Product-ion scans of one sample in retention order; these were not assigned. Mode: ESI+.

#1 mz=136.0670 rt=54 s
strong (>30%): 92.0272 119.0385
medium (5-30%): 94.0440 120.0417 136.0658
weak (<5%): 65.0163 65.0409 67.0277 91.0588 109.0551 110.0353

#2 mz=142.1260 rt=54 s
strong (>30%): 77.0424 91.0572 103.0563 104.0518
medium (5-30%): 84.0870 85.0674 89.0426 94.0704 117.0632 118.0449 118.0689 123.0569 128.0515 128.0642

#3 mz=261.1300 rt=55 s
strong (>30%): 107.0525
medium (5-30%): 70.0681 77.0420 91.0577 98.0628 113.0738 119.0526 136.0794 154.0771
weak (<5%): 96.0481 108.0550 137.0812 153.0708 155.0817

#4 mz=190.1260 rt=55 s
strong (>30%): 91.0574 118.0684 119.0764
medium (5-30%): 103.0571 104.0548 105.0716 117.0609 120.0849 156.0843
weak (<5%): 77.0400 78.0493 92.0584 92.0673 132.0817

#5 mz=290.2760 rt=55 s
strong (>30%): 88.0788 242.2534
medium (5-30%): 118.0892 136.0653 243.2589
weak (<5%): 74.0630 89.0824 91.0565 97.0767 103.0583 107.0545 119.0948 136.0799 272.2571

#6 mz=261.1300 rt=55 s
strong (>30%): 91.0570 107.0523
medium (5-30%): 70.0680 77.0419 98.0633 108.0560 113.0742 119.0533 136.0793 154.0785
weak (<5%): 96.0476 137.0799 153.0710 155.0837

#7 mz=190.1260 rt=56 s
strong (>30%): 91.0574 118.0686 119.0762
medium (5-30%): 103.0570 104.0570 105.0723 117.0608
weak (<5%): 77.0406 92.0621 115.0592 116.0571 120.0861 130.0665 156.0841

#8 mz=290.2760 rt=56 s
strong (>30%): 88.0789 242.2527
medium (5-30%): 74.0639 118.0886 136.0670 243.2557
weak (<5%): 81.0376 89.0817 103.0580 105.0728 107.0523 130.0688 272.2632 290.2726

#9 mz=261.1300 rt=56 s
strong (>30%): 107.0524
medium (5-30%): 70.0681 77.0408 91.0570 98.0636 108.0563 113.0743 119.0526 136.0789 154.0773
weak (<5%): 96.0458 137.0797 153.0683 155.0856

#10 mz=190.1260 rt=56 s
strong (>30%): 91.0582 118.0687 119.0758
medium (5-30%): 103.0569 104.0522 117.0598 120.0807 156.0861
weak (<5%): 77.0419 92.0648 105.0731 115.0634 128.0654 130.0681

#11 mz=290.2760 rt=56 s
strong (>30%): 88.0787 242.2534
medium (5-30%): 118.0897 243.2573
weak (<5%): 89.0820 130.0683 136.0650 290.2760

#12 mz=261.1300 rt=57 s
strong (>30%): 91.0571 107.0523
medium (5-30%): 70.0681 77.0418 98.0626 108.0562 113.0745 119.0522 136.0790 154.0768
weak (<5%): 96.0466 137.0792 153.0707 155.0851

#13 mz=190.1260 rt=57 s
strong (>30%): 118.0684 119.0758
medium (5-30%): 91.0574 103.0570 104.0546 105.0713 117.0610 120.0796 156.0861
weak (<5%): 115.0582 128.0665 130.0689 134.1028 148.0661

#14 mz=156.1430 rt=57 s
strong (>30%): 70.0692 77.0412 80.0533 82.0675 86.0619 87.0706 130.0699
medium (5-30%): 71.0713 72.0501 72.0855 89.0444 96.0868 98.1001 154.0655

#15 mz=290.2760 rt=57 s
strong (>30%): 88.0786 242.2533
medium (5-30%): 118.0896 243.2557
weak (<5%): 74.0626 89.0824 136.0664 272.2610

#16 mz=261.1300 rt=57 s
strong (>30%): 107.0525
medium (5-30%): 70.0677 77.0418 91.0574 98.0619 108.0560 113.0742 119.0531 136.0791 154.0773
weak (<5%): 96.0467 103.0577 153.0694 155.0845

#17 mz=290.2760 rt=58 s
strong (>30%): 88.0787 242.2531
medium (5-30%): 118.0892 243.2562
weak (<5%): 74.0642 89.0814 136.0667 272.2606

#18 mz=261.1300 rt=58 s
strong (>30%): 107.0523
medium (5-30%): 70.0683 77.0413 91.0575 98.0628 108.0566 113.0737 119.0527 136.0791 154.0776
weak (<5%): 96.0473 137.0788 153.0709 155.0842

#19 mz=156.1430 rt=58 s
strong (>30%): 70.0675 82.0670 87.0710 98.1002 115.0590
medium (5-30%): 71.0740 77.0427 80.0515 84.0868 86.0627 96.0846 127.0532 130.0700 154.0697

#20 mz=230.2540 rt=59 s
strong (>30%): 125.0743 181.1003
medium (5-30%): 70.0670 81.0472 84.0480 97.0781 98.0629 103.0527 108.0615 120.0859 126.0783 135.0945 153.1056 182.1046

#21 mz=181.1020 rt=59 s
strong (>30%): 70.0679 125.0737
medium (5-30%): 71.0728 80.0523 84.0481 98.0610 153.1072 181.1017
weak (<5%): 77.0425 82.0706 86.0987 109.0794 126.0787 135.0960

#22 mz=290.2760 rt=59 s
strong (>30%): 88.0788 242.2530
medium (5-30%): 118.0895 243.2567
weak (<5%): 74.0632 89.0813

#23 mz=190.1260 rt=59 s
strong (>30%): 118.0681 119.0755
medium (5-30%): 77.0423 91.0578 103.0570 104.0532 105.0743 120.0830 130.0715 134.0990
weak (<5%): 92.0557 116.0535 121.0897 156.0847

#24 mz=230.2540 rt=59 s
strong (>30%): 70.0676 125.0745 181.1035
medium (5-30%): 81.0508 84.0470 91.0597 98.0628 108.0611 126.0781 153.1075 182.1041
weak (<5%): 131.0695 138.0705 138.0813

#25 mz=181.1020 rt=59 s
strong (>30%): 70.0683 125.0739
medium (5-30%): 84.0472 98.0647 126.0754 153.1063 181.1026
weak (<5%): 68.0515 97.0774 109.0781 121.0755 123.0587 132.0637 135.0960

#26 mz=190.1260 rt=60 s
strong (>30%): 91.0572 118.0685 119.0756
medium (5-30%): 77.0415 92.0645 103.0584 104.0539 106.0705 117.0590 120.0842 130.0696 134.1002 156.0860
weak (<5%): 107.0755

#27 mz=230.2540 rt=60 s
strong (>30%): 125.0752 181.1003
medium (5-30%): 70.0690 84.0492 115.0625 126.0782 153.1068 182.1050 230.2521
weak (<5%): 81.0511 82.0707 83.0505 103.0579 108.0577

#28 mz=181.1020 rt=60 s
strong (>30%): 70.0679 125.0746
medium (5-30%): 84.0473 98.0615 126.0788 181.1012
weak (<5%): 81.0514 97.0803 109.0747 115.0620 121.0801 135.0957 153.1058 167.0726

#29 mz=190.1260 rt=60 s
strong (>30%): 91.0579 118.0685 119.0751
medium (5-30%): 77.0430 92.0652 103.0573 104.0537 106.0654 107.0740 117.0607 120.0838 134.0996 156.0850
weak (<5%): 115.0585

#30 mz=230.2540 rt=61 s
strong (>30%): 125.0744 181.1013
medium (5-30%): 70.0682 84.0469 91.0566 97.0789 98.0645 118.0688 126.0782 130.0682 153.1077 182.1002 212.2451
weak (<5%): 108.0589

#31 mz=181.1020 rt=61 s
strong (>30%): 70.0683 125.0743 181.1015
medium (5-30%): 84.0456 98.0624 109.0789
weak (<5%): 80.0543 91.0558 97.0815 121.0780 126.0790 135.0960 153.1073 166.0758

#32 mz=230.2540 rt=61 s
strong (>30%): 125.0738 181.1029
medium (5-30%): 70.0671 71.0895 84.0484 91.0578 97.0807 98.0631 103.0587 108.0601 126.0787 153.1073 182.1074
weak (<5%): 80.0508

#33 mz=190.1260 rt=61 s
strong (>30%): 118.0685 119.0749
medium (5-30%): 91.0577 103.0589 104.0523 106.0712 117.0603 120.0834 121.0893 130.0704 132.0834 134.0993 156.0844
weak (<5%): 77.0424

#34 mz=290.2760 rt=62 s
strong (>30%): 88.0788 242.2531
medium (5-30%): 118.0895 243.2566
weak (<5%): 74.0625 89.0820 272.2638

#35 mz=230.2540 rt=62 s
strong (>30%): 125.0739 181.1013
medium (5-30%): 70.0675 81.0481 82.0668 84.0475 91.0601 126.0760 153.1070 182.1039 212.2469
weak (<5%): 103.0591 128.0609 130.0703

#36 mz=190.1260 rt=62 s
strong (>30%): 91.0574 118.0688 119.0757
medium (5-30%): 77.0430 103.0571 104.0521 105.0730 106.0687 120.0839 121.0901 134.0986 148.1160
weak (<5%): 115.0560 117.0592

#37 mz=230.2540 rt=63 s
strong (>30%): 70.0682 125.0742 181.1022
medium (5-30%): 84.0485 91.0579 97.0803 98.0623 118.0696 126.0771 130.0645 132.0804
weak (<5%): 85.0468 103.0585 115.0602

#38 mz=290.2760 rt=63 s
strong (>30%): 88.0789 242.2532
medium (5-30%): 118.0886 243.2563
weak (<5%): 74.0647 89.0806 290.2771

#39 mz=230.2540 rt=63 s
strong (>30%): 125.0745 181.1019
medium (5-30%): 70.0683 71.0710 84.0463 91.0568 97.0778 110.0814 126.0774 137.0730 153.1034 182.1047
weak (<5%): 103.0577 132.0833

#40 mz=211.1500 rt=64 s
strong (>30%): 70.0679 86.0995 98.0624 138.1313 154.0761
medium (5-30%): 72.0475 85.0440 97.0790 114.0953 125.0739 153.0692
weak (<5%): 113.1114 137.0752 139.1320

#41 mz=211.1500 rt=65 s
strong (>30%): 70.0683 86.0995 98.0629 138.1309 154.0775
medium (5-30%): 71.0708 85.0414 97.0802 114.0938 137.0748 153.0704
weak (<5%): 110.0620 125.0747 183.1533

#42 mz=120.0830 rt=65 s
strong (>30%): 77.0415 78.0394 91.0560 103.0575
medium (5-30%): 80.0526 92.0572 102.0473 104.0578 107.0727 117.0568
weak (<5%): 106.0341 106.0776 118.0615 118.0721

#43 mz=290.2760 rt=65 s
strong (>30%): 88.0789 242.2531
medium (5-30%): 118.0908 243.2568
weak (<5%): 74.0619 89.0832 103.0563 122.0858 130.0637 136.0658

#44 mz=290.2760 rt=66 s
strong (>30%): 88.0786 242.2529
medium (5-30%): 118.0891 243.2568
weak (<5%): 89.0806 103.0554 119.0793 136.0641 163.1305 228.2350 272.2673

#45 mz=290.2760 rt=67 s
strong (>30%): 88.0788 242.2531
medium (5-30%): 118.0889 243.2556
weak (<5%): 74.0620 119.0765 122.0903 136.0674 272.2637

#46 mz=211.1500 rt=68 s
strong (>30%): 70.0679 86.0984 98.0627 138.1305 154.0779
medium (5-30%): 82.0649 112.0267 114.0943 123.0939 125.0733 137.0728 139.1325 147.0932 153.0682

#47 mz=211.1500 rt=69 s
strong (>30%): 70.0681 98.0630
medium (5-30%): 86.0997 96.0829 97.0786 99.0666 114.0950 123.0945 125.0707 126.0797 138.1317 139.1373 153.0676 154.0753

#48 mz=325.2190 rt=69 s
strong (>30%): 211.1485 325.2170
medium (5-30%): 109.0798 165.1431 209.8790 212.1521 227.8887
weak (<5%): 123.0940 237.1622 279.2137

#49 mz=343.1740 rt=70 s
strong (>30%): 97.0793 103.0574 197.1322 211.1488
medium (5-30%): 87.0302 107.0520 109.0802 131.0522 133.0353 153.0693 212.1525 245.1330 343.1749
weak (<5%): 165.1440

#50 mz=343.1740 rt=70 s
strong (>30%): 97.0793 103.0568 197.1332 211.1490
medium (5-30%): 79.0572 87.0286 98.0826 107.0537 109.0771 131.0531 133.0357 212.1494 245.1348 343.1710

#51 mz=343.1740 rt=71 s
strong (>30%): 97.0788 197.1333 211.1489
medium (5-30%): 87.0290 98.0816 103.0581 107.0535 109.0792 133.0354 153.0712 212.1498 245.1344 343.1749
weak (<5%): 79.0578

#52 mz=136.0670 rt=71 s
strong (>30%): 92.0270 119.0388
medium (5-30%): 94.0445 136.0657
weak (<5%): 65.0181 67.0321 77.0143 77.0389 82.0422 91.0569 120.0463

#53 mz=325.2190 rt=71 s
strong (>30%): 97.0796 211.1492 325.2184
medium (5-30%): 109.0792 110.0868 123.0926 165.1415 209.8768 212.1517 239.1306
weak (<5%): 98.0820 227.8902 237.1624 279.2125

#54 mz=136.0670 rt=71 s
strong (>30%): 92.0276 119.0390
medium (5-30%): 67.0319 94.0438 120.0420 136.0642
weak (<5%): 65.0163 65.0400 77.0162 82.0709 91.0556 92.0512 109.0555 122.0846

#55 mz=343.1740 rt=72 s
strong (>30%): 97.0792 197.1339 211.1489
medium (5-30%): 79.0578 87.0295 103.0577 107.0525 109.0784 110.0835 131.0511 133.0350 212.1487 245.1363 343.1729

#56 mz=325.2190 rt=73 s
strong (>30%): 97.0790 211.1492 325.2187
medium (5-30%): 109.0787 110.0873 123.0954 165.1421 209.8784 212.1508 227.8874 239.1319
weak (<5%): 98.0808 111.0940 279.2131

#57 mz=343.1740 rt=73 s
strong (>30%): 97.0792 103.0575 211.1488
medium (5-30%): 87.0297 98.0815 107.0518 109.0803 131.0521 133.0349 153.0711 197.1331 212.1512 245.1326 343.1773

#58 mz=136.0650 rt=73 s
strong (>30%): 92.0283 119.0388
medium (5-30%): 80.0562 94.0442 120.0427 136.0658
weak (<5%): 65.0399 67.0320 77.0402 92.0509 93.0256 119.0685

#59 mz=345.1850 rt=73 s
strong (>30%): 97.0790 103.0572 197.1329 245.1339 345.1884
medium (5-30%): 79.0581 107.0531 109.0785 131.0520 153.0687 198.1351 199.1298 212.1527 254.1283

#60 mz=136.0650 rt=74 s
strong (>30%): 92.0275 119.0395
medium (5-30%): 65.0173 91.0575 94.0437 109.0552 120.0406
weak (<5%): 80.0497 92.0499

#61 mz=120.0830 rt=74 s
strong (>30%): 77.0399 91.0548
medium (5-30%): 65.0415 78.0355 80.0543 90.9408 92.0542 103.0574 104.0578 107.0808 118.0683
weak (<5%): 93.0634 107.0621 117.0579

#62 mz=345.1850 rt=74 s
strong (>30%): 97.0796 103.0573 197.1318 245.1335 345.1879
medium (5-30%): 79.0584 107.0536 109.0785 110.0856 125.0749 131.0529 153.0696 199.1241 212.1488

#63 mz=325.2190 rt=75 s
strong (>30%): 97.0790 211.1488 325.2181
medium (5-30%): 98.0807 109.0795 111.0586 123.0948 165.1432 209.8799 212.1537 227.8869 279.2110
weak (<5%): 110.0868 237.1621

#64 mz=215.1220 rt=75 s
strong (>30%): 89.0451 100.0784
medium (5-30%): 61.0129 82.0690 91.0565 128.1110 130.0695 173.1364 176.1124
weak (<5%): 86.0598 104.0387 109.0796 131.0535 170.1243

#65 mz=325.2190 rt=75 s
strong (>30%): 97.0791 211.1494 325.2178
medium (5-30%): 109.0790 111.0583 123.0950 165.1407 209.8777 212.1522 227.8889 279.2112
weak (<5%): 98.0843 110.0887 237.1658

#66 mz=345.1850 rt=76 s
strong (>30%): 97.0790 103.0571 197.1325 245.1339 345.1863
medium (5-30%): 79.0562 104.0589 105.0737 107.0519 109.0779 125.0752 136.0645 153.0720 304.2034

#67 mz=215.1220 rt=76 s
strong (>30%): 89.0450
medium (5-30%): 61.0129 72.0819 100.0788 176.1159
weak (<5%): 82.0661 84.0793 86.0649 93.0711 95.0725 103.0588 110.0973 128.1122 170.1234

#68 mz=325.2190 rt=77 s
strong (>30%): 97.0792 211.1482 325.2178
medium (5-30%): 109.0806 110.0864 111.0591 123.0953 165.1414 209.8800 212.1514 227.8874
weak (<5%): 98.0810 237.1602 279.2120

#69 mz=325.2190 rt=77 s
strong (>30%): 97.0787 211.1486 325.2195
medium (5-30%): 98.0813 109.0789 111.0605 123.0962 165.1448 209.8765 212.1513 227.8873
weak (<5%): 110.0865 111.0918 237.1629

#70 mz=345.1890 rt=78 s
strong (>30%): 97.0791 103.0568 197.1330 245.1322 345.1881
medium (5-30%): 77.0425 79.0569 105.0716 107.0520 109.0798 131.0522 136.0661 153.0697 199.1243

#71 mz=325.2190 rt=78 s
strong (>30%): 97.0786 211.1479 325.2184
medium (5-30%): 109.0799 111.0593 165.1430 209.8789 212.1537 227.8883 237.1638
weak (<5%): 70.0669 123.0969 268.2769 279.2111

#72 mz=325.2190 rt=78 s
strong (>30%): 97.0793 209.8777 211.1481 325.2168
medium (5-30%): 109.0793 123.0951 165.1429 212.1516 227.8888 237.1672
weak (<5%): 98.0831 103.0574 111.0563 279.2105

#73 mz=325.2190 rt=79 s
strong (>30%): 97.0794 209.8795 211.1495 325.2177
medium (5-30%): 109.0772 123.0944 165.1443 212.1512 227.8904 237.1670
weak (<5%): 103.0562 142.0838 197.1412 279.2017

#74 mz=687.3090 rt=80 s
strong (>30%): 303.0755 407.2263 687.3099
medium (5-30%): 301.0581 304.0747 408.2328 409.2406 521.1671 669.3030 670.2891
weak (<5%): 91.0546 363.1942 389.2151 391.2349

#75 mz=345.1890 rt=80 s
strong (>30%): 97.0792 103.0566 125.0739 197.1332 209.1337 245.1340 304.2074 345.1872
medium (5-30%): 107.0508 109.0782 154.0777 162.1317 174.1313 181.1369

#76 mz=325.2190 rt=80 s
strong (>30%): 97.0795 209.8755 211.1494 325.2167
medium (5-30%): 91.0607 98.0819 110.0860 113.0752 165.1430 167.1225 212.1534 227.8819 227.8950 237.1666

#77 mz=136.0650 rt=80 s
strong (>30%): 119.0384
medium (5-30%): 92.0291 94.0437 109.0577 120.0408 122.0874 136.0659
weak (<5%): 65.0204 67.0333 77.0186 82.0446 89.0390 93.0306 94.0656

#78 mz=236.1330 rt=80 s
strong (>30%): 118.0684 119.0754
medium (5-30%): 91.0567 103.0584 104.0541 110.0739 117.0620 120.0833 156.0855 157.0924 172.1166
weak (<5%): 105.0723 128.0632 143.0776

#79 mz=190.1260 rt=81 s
strong (>30%): 91.0561 118.0694 119.0754
medium (5-30%): 77.0426 103.0583 104.0529 105.0711 107.0564 117.0589 120.0800 134.1014 146.0670 151.0561 156.0843

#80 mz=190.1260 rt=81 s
strong (>30%): 91.0567 118.0683 119.0750
medium (5-30%): 77.0412 103.0559 104.0521 105.0722 106.0691 115.0588 117.0639 120.0776 127.0610 130.0697 133.0163

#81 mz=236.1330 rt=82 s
strong (>30%): 118.0685 119.0759
medium (5-30%): 91.0581 103.0575 104.0578 110.0749 120.0820 157.0921 190.1279
weak (<5%): 105.0723 117.0602 129.0737 156.0853 172.1159

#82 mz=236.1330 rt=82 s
strong (>30%): 118.0690 119.0760 120.0831
medium (5-30%): 77.0429 91.0583 93.0477 103.0575 104.0552 105.0715 110.0751 130.0702
weak (<5%): 121.0869 131.0873 157.0890

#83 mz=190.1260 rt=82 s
strong (>30%): 118.0689 119.0746
medium (5-30%): 77.0404 79.0578 91.0572 92.0627 103.0570 104.0523 105.0693 115.0573 120.0762 128.0615
weak (<5%): 104.0652 117.0613

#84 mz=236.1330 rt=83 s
strong (>30%): 103.0580 118.0686 119.0755 120.0837
medium (5-30%): 91.0581 104.0557 110.0742 121.0874 132.9056 135.0962 156.0829 157.0948
weak (<5%): 146.0978 172.1185

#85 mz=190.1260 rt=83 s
strong (>30%): 91.0567 118.0682 119.0758
medium (5-30%): 77.0423 92.0628 96.0831 103.0584 104.0545 105.0695 115.0610 131.0791 146.0681 148.1188 156.0883

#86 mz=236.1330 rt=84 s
strong (>30%): 103.0573 118.0689 119.0769 120.0843
medium (5-30%): 77.0403 83.0637 91.0577 93.0486 93.0707 104.0582 110.0739 115.0569 190.1247
weak (<5%): 70.0689

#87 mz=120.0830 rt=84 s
strong (>30%): 77.0417 91.0578 103.0577
medium (5-30%): 65.0442 78.0317 78.0415 108.0764
weak (<5%): 65.0360 89.0383 90.0479 92.0578 94.0660 109.0757 117.0654

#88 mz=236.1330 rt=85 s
strong (>30%): 103.0568 118.0678 119.0764 120.0831
medium (5-30%): 91.0589 93.0466 104.0558 110.0749 121.0870 130.0720 154.0724 156.0858 157.0897 172.1162

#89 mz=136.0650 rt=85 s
strong (>30%): 91.0561 92.0262 119.0384
medium (5-30%): 77.0411 82.0442 107.0496 117.0603 118.0704 136.0684
weak (<5%): 65.0177 80.0571 89.0406 90.0477 96.0923

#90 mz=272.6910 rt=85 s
strong (>30%): 157.0904 158.0983 171.1070 186.1306
medium (5-30%): 130.0685 143.0774 144.0841 156.0848 170.1008 172.1118 174.1329 178.1174 184.1146 198.1326

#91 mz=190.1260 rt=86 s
strong (>30%): 91.0573 118.0685 119.0757
medium (5-30%): 103.0553 104.0541 105.0737 120.0863 150.1175 156.0835
weak (<5%): 107.0532 132.0833 149.1154 152.0233 175.0967

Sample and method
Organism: Bacillus velezensis and Burkholderia glumae
Instrument: Xevo G2 Q-Tof
Preparation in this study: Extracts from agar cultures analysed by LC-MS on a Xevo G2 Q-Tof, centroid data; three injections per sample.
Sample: setting: co-culture zone, B. velezensis side; treatment: co-culture with B. glumae
Title: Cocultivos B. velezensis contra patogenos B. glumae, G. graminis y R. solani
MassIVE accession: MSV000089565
